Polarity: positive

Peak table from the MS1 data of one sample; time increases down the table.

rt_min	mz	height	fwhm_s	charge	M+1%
17.17	1031.905	4.5e1	4	-	-
17.17	355.288	4.2e1	5	-	-
17.17	625.538	1.5e2	5	-	-
17.17	673.581	1.3e2	13	-	-
17.17	696.607	1.3e2	10	-	-
17.17	671.579	1.2e2	5	-	-
17.17	728.609	9.4e1	9	-	-
17.17	217.109	7.8e1	8	-	-
17.17	716.573	7.8e1	6	-	-
17.17	367.315	7.4e1	14	-	-
17.17	741.631	6.8e1	3	-	-
17.17	788.616	6.2e1	8	-	-
17.17	981.831	5.0e1	3	-	-
17.17	1036.917	4.2e1	5	-	-
17.18	381.323	1.1e2	26	-	-
17.18	724.623	1.0e2	8	-	-
17.18	539.530	9.0e1	4	-	-
17.18	533.365	7.2e1	5	-	-
17.18	788.633	6.9e1	6	-	-
17.18	638.667	6.9e1	5	-	-
17.18	354.288	6.5e1	6	-	-
17.18	427.397	5.9e1	3	-	-
17.18	402.295	5.8e1	11	-	-
17.18	922.734	5.1e1	4	-	-
17.18	1039.899	4.9e1	5	-	-
17.19	568.495	1.7e2	4	-	-
17.19	642.558	1.6e2	30	-	-
17.19	551.519	1.6e2	4	-	-
17.19	684.584	1.5e2	13	-	-
17.19	725.624	9.9e1	16	-	-
17.19	567.564	9.5e1	5	-	-
17.19	448.380	8.4e1	8	-	-
17.19	486.394	7.7e1	8	-	-
17.19	760.595	6.2e1	3	-	-
17.19	1089.945	5.4e1	4	-	-
17.19	903.718	4.9e1	5	-	-
17.19	434.364	4.8e1	4	-	-
17.20	452.403	1.3e2	23	-	-
17.20	436.377	8.4e1	7	-	-
17.20	761.608	5.8e1	6	-	-
